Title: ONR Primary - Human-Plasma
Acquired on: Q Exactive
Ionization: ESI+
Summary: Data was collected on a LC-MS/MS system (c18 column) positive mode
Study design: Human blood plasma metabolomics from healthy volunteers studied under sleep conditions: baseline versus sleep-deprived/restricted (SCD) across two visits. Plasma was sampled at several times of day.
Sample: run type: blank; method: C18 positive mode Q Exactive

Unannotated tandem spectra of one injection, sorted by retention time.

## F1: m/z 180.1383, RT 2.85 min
**Large [> 25 %]** 56.9652 116.0019 97.9913 180.1376
**Small [≤ 25 %]** 134.0123 116.9721

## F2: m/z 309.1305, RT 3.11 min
**Large [> 25 %]** 309.1309
**Small [≤ 25 %]** 261.3300 106.8567 55.8990

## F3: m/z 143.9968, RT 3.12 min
**Large [> 25 %]** 84.9598 122.0192 120.0235 97.0077
**Small [≤ 25 %]** 102.9703 120.9809 60.9580 79.0180 121.9660 88.0231

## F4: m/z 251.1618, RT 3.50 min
**Large [> 25 %]** 251.1617
**Small [≤ 25 %]** 229.0747 171.1944 89.0596 121.9137

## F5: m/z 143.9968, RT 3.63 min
**Large [> 25 %]** 122.0191 84.9598 120.0235 97.0076
**Small [≤ 25 %]** 102.9702 79.0181 60.9581 88.0232 78.9972 120.9805

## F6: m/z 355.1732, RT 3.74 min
**Large [> 25 %]** 355.1725
**Small [≤ 25 %]** 111.0439 83.0491 227.1273 191.1068 204.0604 232.8153 249.2119

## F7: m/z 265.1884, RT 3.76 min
**Large [> 25 %]** 265.1886
**Small [≤ 25 %]** 243.0898 175.0682 85.9203 59.9957

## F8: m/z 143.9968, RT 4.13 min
**Large [> 25 %]** 122.0192 84.9598 120.0235
**Small [≤ 25 %]** 97.0076 102.9704 60.9582 121.9658 79.0179 88.0232 120.9807

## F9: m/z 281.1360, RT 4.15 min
**Large [> 25 %]** 281.1356
**Small [≤ 25 %]** 82.9448 265.2717 74.9883

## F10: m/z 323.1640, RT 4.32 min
**Large [> 25 %]** 300.1470
**Small [≤ 25 %]** 282.1382 318.1587

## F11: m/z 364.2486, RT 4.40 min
**Large [> 25 %]** 364.2487 332.2242
**Small [≤ 25 %]** 210.8492 170.8604 312.0239

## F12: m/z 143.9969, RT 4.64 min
**Large [> 25 %]** 122.0191 84.9597 79.0179 121.9661 120.0235 88.0232
**Small [≤ 25 %]** 60.9581 97.0074 102.9701 120.9805

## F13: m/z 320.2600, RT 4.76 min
**Large [> 25 %]** 320.2581
**Small [≤ 25 %]** 302.2477 279.0910 298.1596 284.0909 51.0625

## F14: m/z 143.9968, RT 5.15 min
**Large [> 25 %]** 121.9661 122.0191 84.9597 79.0180
**Small [≤ 25 %]** 88.0231 120.0235 62.9295 60.9581 97.0075 103.9558

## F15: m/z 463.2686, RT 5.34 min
**Large [> 25 %]** 463.2672
**Small [≤ 25 %]** 264.7583 80.9481 203.1248 67.9685 70.9674

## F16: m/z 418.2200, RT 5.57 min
**Large [> 25 %]** 119.0855 120.0888
**Small [≤ 25 %]** 121.0921 140.0373

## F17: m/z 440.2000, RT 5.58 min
**Large [> 25 %]** 440.2028
**Small [≤ 25 %]** 275.1997 277.2159 162.0188 220.1761 86.0170

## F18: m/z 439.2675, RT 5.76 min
**Large [> 25 %]** 439.2666
**Small [≤ 25 %]** 140.0373 80.9479 69.0340 307.7396

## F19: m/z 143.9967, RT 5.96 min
**Large [> 25 %]** 121.9661 79.0180 84.9597
**Small [≤ 25 %]** 88.0232 122.0191 62.9294 103.9556 60.9580 102.9702 120.0235

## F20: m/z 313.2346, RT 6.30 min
**Large [> 25 %]** 313.2342
**Small [≤ 25 %]** 248.8999 266.9101 192.9104 84.9597 84.0755 68.0335

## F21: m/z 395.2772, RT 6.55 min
**Large [> 25 %]** 395.2785
**Small [≤ 25 %]** 80.9481 369.1318 311.3876 85.9137 179.8499 231.1163 196.8567 268.7410 56.0198

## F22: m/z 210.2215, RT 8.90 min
**Large [> 25 %]** 210.2215 128.9506 146.9612
**Small [≤ 25 %]** 119.9569 117.9595 83.0856 137.9677 183.9689 67.0794 86.0570

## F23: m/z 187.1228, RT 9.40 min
**Large [> 25 %]** 187.1229 88.0214 122.9645
**Small [≤ 25 %]** 145.9804 82.9591 58.0287 89.0657 94.0840

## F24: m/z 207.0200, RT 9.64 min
**Large [> 25 %]** 115.9640 133.9745
**Small [≤ 25 %]** 184.0014 165.9915 116.9723 156.9907

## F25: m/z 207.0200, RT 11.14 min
**Large [> 25 %]** 115.9640 133.9744
**Small [≤ 25 %]** 184.0014 165.9910 116.9717 156.9900

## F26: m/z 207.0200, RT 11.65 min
**Large [> 25 %]** 115.9640 133.9746
**Small [≤ 25 %]** 184.0012 165.9908 116.9715 156.9903

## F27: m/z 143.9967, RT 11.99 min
**Large [> 25 %]** 121.9660 79.0180 84.9597 88.0231 122.0191
**Small [≤ 25 %]** 62.9294 120.9648 102.9702 60.9580 70.0128

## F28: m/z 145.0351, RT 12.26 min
**Large [> 25 %]** 122.0192 121.9661
**Small [≤ 25 %]** 84.9598 97.0075 62.9294 103.9556 102.9703
